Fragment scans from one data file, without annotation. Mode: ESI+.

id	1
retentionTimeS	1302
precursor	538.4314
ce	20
M/Z	height
89.060	3
133.086	4
173.020	2
283.754	2
298.193	2
300.290	3
305.874	2
345.207	3
346.102	2
350.652	2
413.348	2
483.768	2
485.748	2
538.432	100
END

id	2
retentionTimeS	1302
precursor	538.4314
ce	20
M/Z	height
89.060	7
133.086	5
136.967	3
161.984	3
189.243	3
221.139	3
278.864	3
338.936	4
350.896	3
408.078	3
479.786	3
486.253	3
517.274	4
538.432	100
END

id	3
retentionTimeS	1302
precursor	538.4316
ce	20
M/Z	height
89.060	3
101.015	2
119.983	2
133.086	4
147.111	2
170.858	2
177.111	2
182.148	2
256.264	2
300.290	3
355.246	2
457.487	2
505.102	2
538.432	100
END

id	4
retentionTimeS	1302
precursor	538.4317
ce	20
M/Z	height
89.060	4
178.228	6
251.113	2
252.809	3
253.150	3
285.152	3
355.719	3
379.106	3
401.842	3
403.036	4
538.432	100
END

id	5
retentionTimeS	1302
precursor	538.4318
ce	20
M/Z	height
78.030	2
89.060	3
133.086	2
135.928	2
148.018	2
191.247	2
300.290	2
325.700	2
344.317	2
386.897	2
407.195	2
471.931	2
475.127	2
538.432	100
END

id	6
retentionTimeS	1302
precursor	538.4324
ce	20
M/Z	height
88.886	2
137.886	2
256.265	2
291.350	2
300.063	2
321.113	2
322.284	3
324.895	3
339.124	3
401.093	2
448.539	3
465.676	3
538.432	100
END

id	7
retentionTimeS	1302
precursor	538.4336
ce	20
M/Z	height
89.060	5
91.916	4
92.962	3
121.165	4
123.998	3
176.086	4
209.817	4
225.010	4
254.095	4
260.926	4
363.400	4
415.158	4
487.559	4
538.432	100
END

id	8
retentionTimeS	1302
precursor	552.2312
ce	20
M/Z	height
70.037	4
89.866	4
178.227	15
227.817	4
340.271	4
357.280	6
358.283	12
410.490	4
454.264	70
472.275	45
495.291	4
511.207	12
529.217	6
552.230	100
END

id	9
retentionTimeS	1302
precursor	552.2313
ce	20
M/Z	height
112.129	4
167.019	5
178.229	9
372.098	4
433.422	5
454.263	68
472.274	45
490.014	5
490.285	4
493.193	5
495.291	6
511.204	10
529.215	6
552.231	100
END

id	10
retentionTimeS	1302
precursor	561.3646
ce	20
M/Z	height
114.066	100
END

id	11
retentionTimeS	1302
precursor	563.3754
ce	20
M/Z	height
69.064	4
84.944	4
89.060	6
121.837	4
166.794	4
177.987	4
186.905	4
252.920	4
309.356	4
367.871	4
380.861	4
469.525	4
505.457	3
563.377	100
END

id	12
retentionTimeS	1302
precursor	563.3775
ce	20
M/Z	height
89.060	5
150.060	3
161.818	4
303.877	4
338.698	4
410.678	4
422.681	3
467.517	4
507.748	5
521.171	4
563.378	100
END

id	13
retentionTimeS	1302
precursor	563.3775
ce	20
M/Z	height
89.060	10
133.086	5
162.796	5
167.108	5
175.092	5
253.069	5
259.799	6
294.010	5
307.919	5
409.739	6
411.666	5
534.196	5
545.432	5
563.378	100
END

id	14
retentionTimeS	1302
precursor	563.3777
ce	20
M/Z	height
119.842	4
133.086	7
235.224	4
237.212	4
256.967	4
341.315	4
356.354	4
367.195	4
391.805	4
443.223	5
480.326	4
540.195	4
551.685	4
563.378	100
END

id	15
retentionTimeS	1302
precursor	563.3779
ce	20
M/Z	height
93.925	7
133.086	8
149.036	6
178.834	6
188.974	6
217.217	4
262.922	6
288.922	8
321.810	5
373.092	6
404.078	6
494.982	6
547.113	6
563.376	100
END

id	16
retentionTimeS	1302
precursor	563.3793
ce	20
M/Z	height
82.082	6
85.003	6
133.086	13
162.916	6
178.225	17
232.823	8
281.711	6
296.080	6
313.343	6
365.933	7
376.161	6
387.253	6
541.601	6
563.378	100
END

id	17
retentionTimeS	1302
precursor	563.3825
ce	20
M/Z	height
70.915	4
72.017	4
89.019	5
91.089	4
133.086	7
157.082	5
254.856	4
306.737	5
347.296	6
383.213	4
480.443	4
482.109	5
491.449	4
563.378	100
END

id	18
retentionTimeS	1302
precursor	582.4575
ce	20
M/Z	height
58.938	4
63.053	3
89.060	3
133.086	3
178.904	3
181.947	3
191.247	3
363.256	3
401.472	3
460.242	3
496.830	3
505.309	3
562.453	3
582.458	100
END

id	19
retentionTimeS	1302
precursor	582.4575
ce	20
M/Z	height
89.060	4
145.937	3
150.885	3
177.112	3
178.226	5
203.069	3
238.805	3
284.798	3
292.198	3
319.181	3
381.116	3
388.343	5
524.483	3
582.457	100
END

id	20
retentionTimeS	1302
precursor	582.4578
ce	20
M/Z	height
70.952	3
89.060	5
98.976	3
133.086	4
135.855	3
167.085	4
289.786	3
303.136	2
329.842	3
378.420	2
458.518	2
499.971	3
578.223	3
582.458	100
END

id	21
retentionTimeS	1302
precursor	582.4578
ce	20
M/Z	height
66.038	3
89.060	6
111.956	3
133.086	6
213.036	4
219.117	4
221.138	3
388.339	5
392.096	4
401.309	3
427.495	3
432.369	4
498.568	3
582.458	100
END

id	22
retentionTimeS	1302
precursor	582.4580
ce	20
M/Z	height
80.948	4
89.060	9
91.039	4
96.019	4
133.086	8
158.102	5
179.225	4
306.037	4
320.011	4
362.039	5
402.951	5
408.078	4
522.127	5
582.458	100
END

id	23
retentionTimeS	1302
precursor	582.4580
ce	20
M/Z	height
89.060	4
133.086	6
147.808	4
163.087	4
167.085	4
178.225	11
192.176	4
221.139	5
303.852	4
337.929	4
398.759	4
510.802	4
582.458	100
END

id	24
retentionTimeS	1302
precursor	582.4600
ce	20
M/Z	height
89.060	6
111.028	4
120.924	4
124.137	4
133.086	6
162.211	3
178.226	11
334.923	3
353.859	5
527.701	4
582.459	100
END

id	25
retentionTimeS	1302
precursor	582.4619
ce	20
M/Z	height
64.956	2
78.036	2
89.060	6
89.925	4
133.086	7
196.084	4
239.203	4
240.967	3
388.343	6
502.346	3
562.510	4
582.457	100
END

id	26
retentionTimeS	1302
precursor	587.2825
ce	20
M/Z	height
144.102	23
203.115	49
205.016	8
243.147	51
268.154	8
313.224	21
333.205	7
334.213	9
339.240	9
358.282	20
392.280	94
393.287	88
516.307	7
587.281	100
END

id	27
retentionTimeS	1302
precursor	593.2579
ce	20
M/Z	height
355.074	4
454.263	23
472.272	24
495.221	6
552.231	100
570.242	25
END

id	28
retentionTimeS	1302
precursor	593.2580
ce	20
M/Z	height
178.227	7
275.065	6
400.471	4
416.284	6
417.129	5
417.291	7
454.264	21
472.274	14
495.220	6
520.169	4
542.180	4
552.231	100
570.242	26
593.263	6
END

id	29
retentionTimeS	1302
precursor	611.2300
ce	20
M/Z	height
472.237	100
552.232	9
570.201	11
588.216	4
END

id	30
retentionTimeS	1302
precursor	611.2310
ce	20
M/Z	height
236.904	4
355.070	10
356.070	8
472.237	100
552.231	5
570.205	9
END

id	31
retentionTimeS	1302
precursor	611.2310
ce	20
M/Z	height
178.225	6
472.236	100
570.205	10
END

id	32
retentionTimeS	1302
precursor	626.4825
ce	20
M/Z	height
80.050	4
83.936	4
128.908	4
133.086	5
177.113	4
178.840	3
257.837	4
388.342	4
392.187	3
414.196	4
428.284	3
432.210	6
505.618	4
626.484	100
END

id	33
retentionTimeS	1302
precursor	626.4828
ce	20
M/Z	height
92.037	5
92.898	5
167.085	5
203.958	5
247.947	5
252.774	5
347.045	5
397.909	5
414.196	6
430.195	6
432.210	6
557.374	5
615.669	5
626.484	100
END

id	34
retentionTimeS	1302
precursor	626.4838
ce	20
M/Z	height
89.060	7
133.086	10
163.794	5
178.229	10
216.821	5
414.196	7
432.207	9
450.219	8
468.228	6
481.289	5
511.559	5
601.125	6
607.671	5
626.483	100
END

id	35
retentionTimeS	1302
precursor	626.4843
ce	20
M/Z	height
71.053	6
89.060	9
133.086	7
133.155	6
292.233	6
306.909	6
375.224	5
383.378	6
389.154	6
421.094	6
431.147	6
553.344	6
577.434	7
626.484	100
END

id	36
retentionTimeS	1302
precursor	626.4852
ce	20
M/Z	height
80.071	6
89.060	6
99.117	7
133.086	11
172.965	6
177.112	9
178.226	11
183.042	5
185.785	6
272.126	6
361.938	6
468.196	7
547.293	6
626.484	100
END

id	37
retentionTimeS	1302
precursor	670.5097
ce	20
M/Z	height
53.053	6
89.060	18
133.086	11
193.217	6
231.842	8
342.257	7
364.859	6
390.860	6
392.205	6
432.367	9
437.689	6
512.563	6
645.008	7
670.509	100
END

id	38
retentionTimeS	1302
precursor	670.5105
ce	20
M/Z	height
89.060	14
133.086	13
173.128	6
210.103	6
258.132	6
322.270	8
339.932	6
373.304	6
376.942	6
388.343	6
485.404	6
603.552	6
634.268	7
670.510	100
END

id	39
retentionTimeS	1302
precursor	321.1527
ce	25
M/Z	height
80.948	2
173.078	6
184.028	3
184.860	2
202.039	3
256.845	7
256.908	2
257.842	2
274.854	4
275.176	2
275.200	2
280.978	2
285.185	2
321.152	100
END

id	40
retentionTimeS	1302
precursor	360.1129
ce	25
M/Z	height
130.050	8
185.096	82
203.059	9
227.023	14
245.034	7
319.047	11
319.086	16
319.195	11
332.108	17
337.096	100
337.223	7
350.121	15
351.113	7
355.107	33
END

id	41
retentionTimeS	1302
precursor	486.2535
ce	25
M/Z	height
81.982	1
114.994	1
130.053	2
178.224	4
205.842	2
310.177	2
385.201	2
439.845	5
440.846	2
460.275	3
486.254	100
END

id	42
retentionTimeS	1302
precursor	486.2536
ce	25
M/Z	height
63.930	2
89.065	2
234.954	2
257.227	5
314.712	2
321.172	2
328.188	3
360.927	2
380.210	2
391.007	2
439.844	5
440.844	2
460.273	3
486.254	100
END

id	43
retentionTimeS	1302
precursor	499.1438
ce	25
M/Z	height
243.070	10
261.080	15
287.060	15
305.070	66
323.081	47
328.086	7
346.097	3
473.164	3
499.144	100
END

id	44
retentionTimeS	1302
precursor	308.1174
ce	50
M/Z	height
56.965	100
84.960	22
153.022	6
165.022	11
167.038	10
183.033	11
185.048	12
202.955	6
221.085	14
223.100	19
239.095	27
241.111	20
257.106	21
275.116	14
END

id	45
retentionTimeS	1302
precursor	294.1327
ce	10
M/Z	height
83.085	10
98.975	16
145.100	11
172.974	21
173.131	10
190.985	58
208.995	10
232.995	82
251.005	22
255.208	100
256.212	16
262.112	23
273.219	47
274.021	15
END

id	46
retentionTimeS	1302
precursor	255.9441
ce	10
M/Z	height
180.146	6
192.010	6
195.138	13
209.011	11
213.991	10
214.016	7
214.918	56
219.138	6
232.928	100
237.102	15
237.149	8
239.149	5
250.939	28
255.944	11
END

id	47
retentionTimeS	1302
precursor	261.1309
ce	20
M/Z	height
261.131	100
END

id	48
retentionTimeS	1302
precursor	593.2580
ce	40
M/Z	height
178.228	12
182.986	5
211.954	7
229.965	32
407.843	5
415.251	5
417.289	7
424.926	5
428.283	9
454.264	100
469.239	7
472.274	100
490.283	8
577.570	5
END

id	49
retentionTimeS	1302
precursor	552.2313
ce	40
M/Z	height
211.954	7
229.965	20
358.176	8
375.182	13
376.186	27
394.198	7
395.225	9
410.273	6
413.237	10
428.283	27
446.294	12
454.264	100
472.274	77
495.292	6
END

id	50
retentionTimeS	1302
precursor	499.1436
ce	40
M/Z	height
56.965	19
70.981	6
88.991	4
241.054	23
243.070	58
259.065	40
261.080	100
277.075	4
279.091	12
284.096	9
287.059	9
305.070	46
323.081	30
END

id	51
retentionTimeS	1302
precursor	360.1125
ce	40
M/Z	height
183.033	14
185.049	21
185.096	15
203.059	57
209.012	30
221.070	13
227.023	100
245.034	29
250.039	8
293.107	5
319.086	11
337.096	51
355.107	12
360.113	5
END

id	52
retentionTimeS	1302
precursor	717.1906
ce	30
M/Z	height
128.147	6
149.863	6
163.161	6
178.227	16
190.900	6
345.054	6
379.896	6
398.928	5
585.152	8
639.164	9
639.348	6
644.162	100
657.170	24
717.190	21
END

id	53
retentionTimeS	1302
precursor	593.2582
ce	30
M/Z	height
178.225	11
229.964	11
454.263	100
472.275	80
490.285	5
495.290	9
552.231	37
570.242	5
END

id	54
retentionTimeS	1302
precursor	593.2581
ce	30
M/Z	height
64.905	5
73.877	5
113.938	5
229.965	8
251.197	5
352.184	4
417.290	10
452.248	5
454.264	100
472.274	89
483.875	4
495.294	7
552.231	22
570.246	6
END

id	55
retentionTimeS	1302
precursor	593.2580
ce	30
M/Z	height
229.964	11
416.285	5
417.289	9
454.264	100
472.274	91
490.284	7
495.291	8
552.231	37
570.242	6
END

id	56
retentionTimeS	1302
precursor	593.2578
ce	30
M/Z	height
185.096	7
229.965	7
275.065	4
454.263	100
472.274	97
490.285	7
495.217	5
495.291	8
552.231	32
570.242	5
END

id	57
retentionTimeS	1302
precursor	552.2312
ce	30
M/Z	height
178.227	5
229.964	8
375.182	5
376.187	14
454.264	100
472.274	78
495.290	7
552.228	13
END

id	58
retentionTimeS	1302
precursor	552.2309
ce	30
M/Z	height
229.964	9
358.282	10
376.187	25
452.253	4
454.263	100
472.274	70
495.290	10
552.228	12
END

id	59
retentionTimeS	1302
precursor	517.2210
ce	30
M/Z	height
142.939	100
341.207	10
397.271	13
END

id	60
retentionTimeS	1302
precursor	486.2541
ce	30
M/Z	height
178.227	11
179.128	7
188.867	7
190.987	7
257.227	15
287.108	7
310.178	19
327.185	11
328.188	12
424.075	7
439.845	16
440.714	7
460.273	11
486.254	100
END

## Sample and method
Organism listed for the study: Homo sapiens
Data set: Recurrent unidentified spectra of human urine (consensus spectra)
